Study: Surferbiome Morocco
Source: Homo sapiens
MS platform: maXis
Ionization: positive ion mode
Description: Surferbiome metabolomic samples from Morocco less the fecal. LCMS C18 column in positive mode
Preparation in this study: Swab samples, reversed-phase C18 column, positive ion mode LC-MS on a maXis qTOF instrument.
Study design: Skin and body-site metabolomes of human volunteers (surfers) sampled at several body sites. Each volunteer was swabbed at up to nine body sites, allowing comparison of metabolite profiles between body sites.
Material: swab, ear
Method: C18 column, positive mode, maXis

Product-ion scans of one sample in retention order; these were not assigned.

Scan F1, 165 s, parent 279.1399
big peaks (>50%): m/z 279.141 / 91.055 / 233.138
mid-size peaks (15-50%): m/z 121.044 / 258.081 / 246.142 / 243.165 / 218.111 / 242.098 / 181.105 / 205.104 / 153.056 / 157.067 / 210.087

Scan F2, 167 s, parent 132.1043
big peaks (>50%): m/z 132.106 / 86.098
mid-size peaks (15-50%): m/z 108.979 / 85.032
small peaks (<15%): m/z 113.971

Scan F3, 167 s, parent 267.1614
big peaks (>50%): m/z 267.158 / 191.108 / 249.114 / 231.140
mid-size peaks (15-50%): m/z 127.080 / 176.090 / 111.082 / 123.120 / 195.058 / 249.150 / 184.095 / 241.110 / 235.110 / 193.064

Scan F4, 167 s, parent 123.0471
big peaks (>50%): m/z 123.047
mid-size peaks (15-50%): m/z 79.056 / 97.009 / 97.028 / 91.031 / 102.033 / 95.088 / 105.034 / 104.021

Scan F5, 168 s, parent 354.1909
big peaks (>50%): m/z 354.190
small peaks (<15%): m/z 352.176 / 338.198 / 293.078 / 306.176 / 311.682 / 335.212 / 336.177 / 352.371 / 279.096 / 110.067 / 281.172 / 350.177 / 296.149

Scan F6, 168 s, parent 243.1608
big peaks (>50%): m/z 143.107 / 183.103 / 184.116 / 105.074
mid-size peaks (15-50%): m/z 111.082 / 157.051 / 226.149 / 207.102 / 224.167 / 119.090 / 167.109 / 207.069 / 166.122 / 107.087

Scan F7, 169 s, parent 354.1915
big peaks (>50%): m/z 354.190
small peaks (<15%): m/z 352.179 / 336.176 / 338.205 / 339.193 / 139.048 / 157.106 / 205.094 / 185.080 / 274.133 / 122.895 / 140.058 / 101.074 / 316.944

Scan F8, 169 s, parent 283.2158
big peaks (>50%): m/z 283.215 / 112.089 / 123.043
mid-size peaks (15-50%): m/z 247.135 / 265.144 / 207.141 / 179.110 / 133.089 / 207.106 / 113.094 / 195.046 / 251.135 / 99.045 / 107.059

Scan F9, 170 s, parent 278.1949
big peaks (>50%): m/z 278.196 / 243.163
mid-size peaks (15-50%): m/z 258.081 / 101.062 / 233.132 / 223.831 / 117.074 / 191.091 / 205.129 / 237.092 / 105.037 / 178.066 / 248.107 / 267.080

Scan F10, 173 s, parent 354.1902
big peaks (>50%): m/z 354.190
mid-size peaks (15-50%): m/z 352.174 / 137.063 / 114.090 / 243.070 / 308.197
small peaks (<15%): m/z 109.103 / 99.050 / 336.178 / 321.133 / 163.115 / 262.098 / 264.194 / 310.200

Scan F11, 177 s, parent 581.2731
big peaks (>50%): m/z 267.160
mid-size peaks (15-50%): m/z 337.106 / 268.162
small peaks (<15%): m/z 194.117 / 354.194 / 293.138 / 266.137 / 417.156 / 265.142 / 579.342 / 267.197 / 338.112 / 173.067 / 273.077

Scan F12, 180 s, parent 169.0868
big peaks (>50%): m/z 169.086
mid-size peaks (15-50%): m/z 158.060 / 93.041 / 152.087 / 151.111 / 95.090 / 118.976 / 159.038 / 151.098 / 151.105 / 110.035
small peaks (<15%): m/z 99.070 / 117.890

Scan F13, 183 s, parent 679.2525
big peaks (>50%): m/z 365.139 / 337.108
mid-size peaks (15-50%): m/z 338.110 / 367.210 / 338.192
small peaks (<15%): m/z 353.189 / 366.138 / 336.199 / 365.202 / 391.170 / 367.140 / 352.165 / 205.087 / 369.226

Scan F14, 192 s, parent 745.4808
big peaks (>50%): m/z 384.237 / 382.223
mid-size peaks (15-50%): m/z 385.240 / 383.224
small peaks (<15%): m/z 362.255 / 400.205 / 382.297 / 386.242 / 363.259

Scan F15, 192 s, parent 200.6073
big peaks (>50%): m/z 113.988 / 112.012 / 107.045 / 121.108 / 163.087 / 156.140 / 123.118 / 125.133 / 197.031 / 109.107 / 110.004 / 199.073
mid-size peaks (15-50%): m/z 155.067 / 165.091

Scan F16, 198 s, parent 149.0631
big peaks (>50%): m/z 149.063
mid-size peaks (15-50%): m/z 105.036
small peaks (<15%): m/z 106.038 / 136.122 / 103.056 / 103.855 / 135.825 / 107.049 / 89.060 / 91.905 / 91.055 / 88.016 / 90.117 / 106.874

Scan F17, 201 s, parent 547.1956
big peaks (>50%): m/z 337.108
mid-size peaks (15-50%): m/z 338.111
small peaks (<15%): m/z 233.081 / 337.161 / 339.109 / 181.053 / 234.083 / 338.191 / 335.182 / 123.122 / 151.044 / 338.160 / 93.940 / 109.068

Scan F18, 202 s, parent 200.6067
big peaks (>50%): m/z 163.090 / 155.111 / 165.093 / 179.096 / 192.107 / 95.088
mid-size peaks (15-50%): m/z 156.117 / 183.139 / 188.021 / 182.005 / 93.079 / 165.021 / 109.101 / 135.127

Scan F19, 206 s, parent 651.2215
big peaks (>50%): m/z 337.108
mid-size peaks (15-50%): m/z 338.109 / 338.195
small peaks (<15%): m/z 335.186 / 337.206 / 339.113 / 277.101 / 398.188 / 353.191 / 117.073 / 375.114 / 223.171 / 240.061 / 299.689

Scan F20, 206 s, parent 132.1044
big peaks (>50%): m/z 132.104 / 86.100
small peaks (<15%): m/z 117.961

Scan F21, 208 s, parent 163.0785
big peaks (>50%): m/z 163.078 / 105.037
mid-size peaks (15-50%): m/z 75.030
small peaks (<15%): m/z 81.038 / 99.063 / 149.072 / 144.002 / 119.069 / 145.099 / 98.106 / 125.004

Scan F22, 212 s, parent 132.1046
big peaks (>50%): m/z 132.104
mid-size peaks (15-50%): m/z 86.099
small peaks (<15%): m/z 105.074 / 87.106 / 115.075

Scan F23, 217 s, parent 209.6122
big peaks (>50%): m/z 149.063
mid-size peaks (15-50%): m/z 105.035
small peaks (<15%): m/z 193.158 / 137.101 / 95.047 / 191.148 / 127.118 / 175.148 / 179.070 / 123.087 / 153.094 / 195.130 / 193.125 / 127.076

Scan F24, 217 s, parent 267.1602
big peaks (>50%): m/z 267.157 / 193.053 / 174.064
mid-size peaks (15-50%): m/z 249.146 / 85.105 / 141.100 / 179.115 / 163.112 / 245.111 / 135.122 / 183.120 / 109.107 / 137.098 / 97.069

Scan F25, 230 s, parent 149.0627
big peaks (>50%): m/z 149.063
mid-size peaks (15-50%): m/z 105.036
small peaks (<15%): m/z 85.013 / 91.057 / 121.106 / 130.968

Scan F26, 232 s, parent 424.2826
big peaks (>50%): m/z 424.282
small peaks (<15%): m/z 123.044 / 180.993 / 378.277 / 245.133 / 227.128 / 125.065 / 146.090 / 406.258 / 156.078 / 133.103 / 210.124 / 110.074 / 268.137

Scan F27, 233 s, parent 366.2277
big peaks (>50%): m/z 366.229
small peaks (<15%): m/z 151.115 / 348.217 / 364.215 / 290.214 / 351.236 / 349.205 / 364.173 / 209.115 / 233.175 / 175.115 / 291.195 / 221.115 / 364.257

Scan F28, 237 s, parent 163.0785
big peaks (>50%): m/z 163.077 / 105.036
small peaks (<15%): m/z 145.103 / 111.101 / 145.066 / 146.073 / 126.125 / 151.074 / 106.040 / 121.073

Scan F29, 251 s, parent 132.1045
big peaks (>50%): m/z 132.104 / 86.098
mid-size peaks (15-50%): m/z 87.102
small peaks (<15%): m/z 127.021

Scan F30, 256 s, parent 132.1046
big peaks (>50%): m/z 132.104 / 86.099
small peaks (<15%): m/z 87.101 / 95.022 / 105.126

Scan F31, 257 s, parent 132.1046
big peaks (>50%): m/z 86.100 / 132.106
mid-size peaks (15-50%): m/z 87.101
small peaks (<15%): m/z 113.960 / 85.919

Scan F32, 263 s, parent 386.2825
big peaks (>50%): m/z 386.284
mid-size peaks (15-50%): m/z 182.096 / 189.113 / 125.097 / 340.285 / 105.073 / 166.067 / 349.196 / 367.268 / 179.107 / 111.120 / 183.106 / 362.087 / 369.257

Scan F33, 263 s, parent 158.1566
big peaks (>50%): m/z 158.156
mid-size peaks (15-50%): m/z 141.091 / 146.078 / 102.110 / 140.077 / 109.070 / 131.052
small peaks (<15%): m/z 95.088 / 131.088 / 146.164

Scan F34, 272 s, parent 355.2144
big peaks (>50%): m/z 353.230 / 207.106
mid-size peaks (15-50%): m/z 279.236 / 339.213 / 179.144 / 133.105 / 187.122 / 353.263 / 321.247 / 253.073 / 221.154 / 189.121 / 319.216 / 83.049

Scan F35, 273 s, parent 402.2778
big peaks (>50%): m/z 400.307 / 383.235 / 384.243 / 387.219 / 358.287 / 369.258 / 400.211 / 385.260 / 297.159 / 184.146 / 123.120 / 386.289 / 210.089 / 209.156

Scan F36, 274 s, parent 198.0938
big peaks (>50%): m/z 198.093
small peaks (<15%): m/z 181.161 / 179.106 / 101.080 / 97.107 / 181.092 / 109.066 / 140.060 / 183.069 / 119.084 / 121.064 / 189.085 / 170.104 / 180.087

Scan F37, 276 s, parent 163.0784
big peaks (>50%): m/z 105.036 / 163.081
mid-size peaks (15-50%): m/z 145.090 / 91.063 / 121.042 / 144.124
small peaks (<15%): m/z 125.126 / 98.994

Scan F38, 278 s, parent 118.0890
big peaks (>50%): m/z 118.089
small peaks (<15%): m/z 101.022 / 105.853 / 106.872

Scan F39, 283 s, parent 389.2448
big peaks (>50%): m/z 389.246
mid-size peaks (15-50%): m/z 139.054 / 387.207 / 275.166 / 353.232 / 151.110 / 145.105 / 173.143 / 203.027 / 327.203
small peaks (<15%): m/z 263.132 / 213.082 / 352.215 / 309.245

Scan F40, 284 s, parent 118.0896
big peaks (>50%): m/z 118.090
mid-size peaks (15-50%): m/z 103.048 / 100.075

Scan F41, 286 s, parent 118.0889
big peaks (>50%): m/z 118.089
small peaks (<15%): m/z 95.086

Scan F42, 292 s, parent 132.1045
big peaks (>50%): m/z 86.099 / 132.104
small peaks (<15%): m/z 87.102 / 113.970 / 105.069 / 97.044 / 113.063

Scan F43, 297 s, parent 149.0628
big peaks (>50%): m/z 149.063
mid-size peaks (15-50%): m/z 105.036
small peaks (<15%): m/z 106.038 / 139.926 / 121.056 / 93.956

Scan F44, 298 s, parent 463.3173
big peaks (>50%): m/z 463.317
mid-size peaks (15-50%): m/z 445.308 / 258.223 / 125.099 / 116.074 / 209.125 / 193.159 / 419.291 / 461.258 / 147.127 / 211.168 / 188.130 / 93.072 / 286.234

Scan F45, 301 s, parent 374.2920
big peaks (>50%): m/z 356.278 / 147.049 / 97.102 / 374.294
mid-size peaks (15-50%): m/z 112.087 / 179.147 / 76.041 / 299.265 / 149.062 / 339.276 / 372.262 / 338.271 / 357.282 / 213.126

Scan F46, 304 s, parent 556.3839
big peaks (>50%): m/z 143.110 / 149.101 / 337.106
mid-size peaks (15-50%): m/z 209.157 / 125.099 / 99.046 / 160.105 / 136.122 / 91.057 / 185.136 / 119.091 / 177.129 / 107.089 / 121.072

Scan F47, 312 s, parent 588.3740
big peaks (>50%): m/z 227.130 / 588.377 / 401.218 / 143.107 / 109.105 / 171.106 / 149.065 / 95.088 / 223.133 / 95.050 / 99.046 / 415.236 / 135.083 / 123.082

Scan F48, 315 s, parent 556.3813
big peaks (>50%): m/z 143.110 / 109.066 / 153.094 / 121.103 / 125.099 / 175.114 / 125.062 / 122.070
mid-size peaks (15-50%): m/z 521.342 / 539.350 / 165.131 / 375.250 / 159.103 / 127.113

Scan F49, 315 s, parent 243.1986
big peaks (>50%): m/z 243.197
mid-size peaks (15-50%): m/z 147.120 / 225.184 / 121.103 / 154.076 / 224.173 / 97.067 / 195.105 / 128.119 / 175.152 / 205.143 / 208.901 / 123.119 / 199.146

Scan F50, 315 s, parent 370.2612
big peaks (>50%): m/z 370.256 / 350.264 / 189.109 / 135.117 / 235.174 / 336.252 / 368.251 / 209.193 / 279.225
mid-size peaks (15-50%): m/z 368.276 / 353.251 / 228.126 / 161.090 / 176.082

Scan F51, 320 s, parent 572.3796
big peaks (>50%): m/z 227.133 / 365.144 / 537.337 / 245.139 / 572.384 / 95.053 / 125.099 / 173.138 / 337.103 / 107.087 / 119.087 / 141.094
mid-size peaks (15-50%): m/z 123.118 / 149.135

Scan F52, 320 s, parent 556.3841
big peaks (>50%): m/z 107.089 / 173.137 / 187.055 / 243.160 / 119.089 / 143.107 / 243.122 / 521.346
mid-size peaks (15-50%): m/z 121.108 / 220.138 / 227.160 / 556.392 / 125.099 / 227.128

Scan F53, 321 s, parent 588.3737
big peaks (>50%): m/z 244.229 / 95.052 / 173.098 / 165.126 / 75.050 / 207.141 / 121.101 / 143.109
mid-size peaks (15-50%): m/z 588.377 / 227.129 / 569.342 / 297.141 / 145.175 / 131.099

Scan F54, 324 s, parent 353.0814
big peaks (>50%): m/z 353.081
mid-size peaks (15-50%): m/z 335.223 / 99.046 / 159.116
small peaks (<15%): m/z 121.103 / 161.095 / 172.101 / 118.052 / 145.106 / 209.160 / 125.066 / 171.119 / 265.119 / 271.173

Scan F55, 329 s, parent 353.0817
big peaks (>50%): m/z 353.083
mid-size peaks (15-50%): m/z 99.084 / 335.218 / 175.140 / 135.122 / 190.844 / 336.189 / 83.049 / 153.091 / 197.051 / 163.110 / 319.229 / 179.070
small peaks (<15%): m/z 76.041

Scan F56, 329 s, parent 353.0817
big peaks (>50%): m/z 353.084
mid-size peaks (15-50%): m/z 95.091 / 103.078 / 308.141 / 121.104 / 149.139 / 119.095 / 107.089 / 165.081 / 112.124 / 115.043
small peaks (<15%): m/z 129.057 / 338.273 / 261.232

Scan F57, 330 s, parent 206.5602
big peaks (>50%): m/z 105.036 / 195.055
mid-size peaks (15-50%): m/z 204.053 / 160.995 / 197.016
small peaks (<15%): m/z 186.161 / 196.128 / 168.108 / 139.119 / 106.038 / 164.989 / 184.030 / 179.003 / 163.113

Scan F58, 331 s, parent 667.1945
big peaks (>50%): m/z 353.082
mid-size peaks (15-50%): m/z 354.084
small peaks (<15%): m/z 355.082 / 337.110 / 353.127 / 373.234 / 338.110 / 353.201 / 339.249 / 351.127 / 334.100 / 354.233 / 355.221 / 635.352

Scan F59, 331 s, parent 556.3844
big peaks (>50%): m/z 133.103 / 244.230 / 143.108 / 125.100 / 209.155 / 95.090 / 135.116 / 275.205 / 123.082 / 541.354 / 157.104 / 227.168 / 127.114 / 255.177

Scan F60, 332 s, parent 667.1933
big peaks (>50%): m/z 353.081
mid-size peaks (15-50%): m/z 354.085
small peaks (<15%): m/z 355.080 / 337.105 / 351.217 / 373.225 / 173.101 / 352.177 / 664.366 / 351.120 / 251.097 / 356.082 / 256.156 / 355.215

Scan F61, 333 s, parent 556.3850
big peaks (>50%): m/z 125.100 / 143.110 / 107.089 / 556.387 / 209.158 / 79.058 / 83.054 / 119.087 / 243.162 / 95.088 / 123.082 / 149.061
mid-size peaks (15-50%): m/z 121.067 / 133.104

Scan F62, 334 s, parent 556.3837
big peaks (>50%): m/z 125.098 / 143.109 / 109.103 / 149.064 / 111.083 / 539.349 / 521.351 / 107.090 / 211.170 / 93.072 / 109.068
mid-size peaks (15-50%): m/z 133.103 / 203.145 / 150.064

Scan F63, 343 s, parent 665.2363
big peaks (>50%): m/z 351.122 / 337.107
mid-size peaks (15-50%): m/z 338.110 / 352.126 / 353.081
small peaks (<15%): m/z 354.086 / 349.198 / 353.128 / 353.162 / 351.199 / 149.061 / 205.166 / 663.455 / 339.114

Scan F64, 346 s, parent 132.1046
big peaks (>50%): m/z 132.104
mid-size peaks (15-50%): m/z 86.098
small peaks (<15%): m/z 86.904 / 91.055

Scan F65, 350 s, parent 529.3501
big peaks (>50%): m/z 529.350
small peaks (<15%): m/z 527.335 / 413.268 / 303.198 / 143.109 / 527.251 / 277.174 / 161.100 / 175.150 / 89.061 / 303.225 / 415.283 / 97.104 / 123.117

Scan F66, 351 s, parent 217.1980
big peaks (>50%): m/z 217.197
mid-size peaks (15-50%): m/z 175.105 / 131.002 / 160.993 / 184.107 / 121.101 / 149.140 / 215.027 / 175.152 / 166.089 / 195.052 / 195.119 / 193.108 / 149.018

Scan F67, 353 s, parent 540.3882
big peaks (>50%): m/z 93.072 / 123.084 / 540.396 / 193.159 / 521.349 / 125.097 / 145.108 / 209.156 / 109.069 / 243.158 / 223.204 / 159.116 / 143.108 / 127.076

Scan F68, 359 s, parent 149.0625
big peaks (>50%): m/z 149.062
mid-size peaks (15-50%): m/z 105.036
small peaks (<15%): m/z 106.037 / 133.930 / 130.025 / 131.004 / 107.867 / 146.838

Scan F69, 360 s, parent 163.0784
big peaks (>50%): m/z 163.078 / 105.035
small peaks (<15%): m/z 91.055 / 106.043 / 104.953 / 119.054 / 125.100 / 155.908 / 151.010 / 105.137 / 105.061 / 87.904

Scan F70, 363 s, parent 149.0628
big peaks (>50%): m/z 149.063
mid-size peaks (15-50%): m/z 105.034
small peaks (<15%): m/z 106.039 / 121.071 / 131.002

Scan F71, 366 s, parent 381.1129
big peaks (>50%): m/z 381.112
mid-size peaks (15-50%): m/z 363.316 / 163.084
small peaks (<15%): m/z 150.139 / 379.236 / 361.222 / 145.902 / 348.290 / 365.276 / 148.064 / 177.078 / 109.109 / 117.078 / 141.093

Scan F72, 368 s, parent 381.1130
big peaks (>50%): m/z 381.115
mid-size peaks (15-50%): m/z 363.310
small peaks (<15%): m/z 364.297 / 175.022 / 105.072 / 125.002 / 109.103 / 193.869 / 341.002 / 168.883 / 363.257 / 347.254 / 189.127 / 336.284

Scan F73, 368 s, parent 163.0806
big peaks (>50%): m/z 163.080 / 105.037
small peaks (<15%): m/z 106.040

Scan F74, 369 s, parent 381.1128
big peaks (>50%): m/z 381.111
small peaks (<15%): m/z 363.315 / 131.091 / 95.090 / 212.126 / 195.126 / 364.260 / 118.089 / 299.896 / 225.154 / 133.085 / 119.086 / 282.093 / 295.223

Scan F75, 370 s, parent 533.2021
big peaks (>50%): m/z 362.129
mid-size peaks (15-50%): m/z 363.133 / 531.363 / 105.036 / 163.077 / 503.139 / 399.112
small peaks (<15%): m/z 530.352 / 364.127 / 240.094 / 179.004 / 381.100 / 243.157 / 521.157

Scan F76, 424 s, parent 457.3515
big peaks (>50%): m/z 457.351
small peaks (<15%): m/z 439.359 / 439.314 / 421.344 / 147.119 / 173.137 / 83.087 / 229.223 / 161.132 / 137.135 / 131.092 / 95.088 / 107.087 / 189.165

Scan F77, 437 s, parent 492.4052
big peaks (>50%): m/z 109.103 / 121.103 / 123.119 / 143.110 / 105.073 / 189.166 / 95.052 / 175.150
mid-size peaks (15-50%): m/z 211.096 / 217.199 / 173.133 / 139.114 / 187.150 / 125.100

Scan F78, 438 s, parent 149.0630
big peaks (>50%): m/z 149.062
mid-size peaks (15-50%): m/z 105.036
small peaks (<15%): m/z 106.040 / 121.108 / 93.068 / 121.954

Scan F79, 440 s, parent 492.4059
big peaks (>50%): m/z 107.089 / 109.104 / 143.109 / 175.151 / 95.087 / 121.103 / 125.099 / 455.348 / 93.073 / 473.368 / 119.088 / 139.115
mid-size peaks (15-50%): m/z 201.170 / 137.099

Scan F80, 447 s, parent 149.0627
big peaks (>50%): m/z 149.063
mid-size peaks (15-50%): m/z 105.036
small peaks (<15%): m/z 104.027 / 115.043 / 106.040 / 116.974

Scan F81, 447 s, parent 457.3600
big peaks (>50%): m/z 457.353
mid-size peaks (15-50%): m/z 441.338 / 121.102 / 173.135 / 95.088
small peaks (<15%): m/z 135.118 / 439.355 / 119.089 / 455.351 / 189.167 / 455.315 / 163.152 / 81.070 / 105.072

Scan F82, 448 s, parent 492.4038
big peaks (>50%): m/z 105.072 / 109.102 / 95.088 / 149.134 / 135.118 / 121.105 / 111.084 / 119.086 / 133.103 / 107.087 / 123.118 / 127.112
mid-size peaks (15-50%): m/z 439.356 / 203.141

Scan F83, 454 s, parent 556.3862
big peaks (>50%): m/z 556.384
mid-size peaks (15-50%): m/z 75.046 / 101.059 / 322.187 / 139.075 / 81.073 / 233.075 / 111.082 / 242.284 / 497.350 / 553.420 / 424.156 / 159.103 / 239.129

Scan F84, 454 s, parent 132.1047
big peaks (>50%): m/z 132.104 / 86.099
mid-size peaks (15-50%): m/z 111.024
small peaks (<15%): m/z 116.972 / 128.966 / 78.063 / 113.965 / 74.923 / 130.166 / 113.016 / 127.167 / 126.965 / 100.039

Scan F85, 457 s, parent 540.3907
big peaks (>50%): m/z 540.388
mid-size peaks (15-50%): m/z 75.046 / 191.111 / 283.270 / 523.417 / 149.139 / 457.346 / 89.061 / 123.120 / 287.170 / 102.072 / 253.222 / 159.104 / 407.301

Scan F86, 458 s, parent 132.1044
big peaks (>50%): m/z 132.105
mid-size peaks (15-50%): m/z 86.099 / 111.022
small peaks (<15%): m/z 112.023 / 87.103 / 115.964 / 101.074

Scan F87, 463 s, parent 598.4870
big peaks (>50%): m/z 326.232 / 598.492 / 298.202 / 581.464 / 580.461 / 344.254 / 249.157 / 214.165 / 582.469
mid-size peaks (15-50%): m/z 579.441 / 149.135 / 133.090 / 177.115 / 315.100

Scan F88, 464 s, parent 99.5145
big peaks (>50%): m/z 99.515 / 99.083

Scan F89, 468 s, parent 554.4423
big peaks (>50%): m/z 282.211
mid-size peaks (15-50%): m/z 326.228 / 300.214 / 537.435 / 308.246 / 536.428 / 283.263 / 296.190 / 121.104 / 551.381 / 554.449 / 99.084 / 217.175 / 552.373

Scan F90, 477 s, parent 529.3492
big peaks (>50%): m/z 529.344 / 509.385
mid-size peaks (15-50%): m/z 527.336 / 187.150 / 219.139 / 339.290 / 223.176 / 233.157 / 95.093 / 521.841 / 371.257 / 174.135 / 397.253 / 527.401

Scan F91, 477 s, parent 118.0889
big peaks (>50%): m/z 118.088
mid-size peaks (15-50%): m/z 91.061 / 101.064 / 101.026
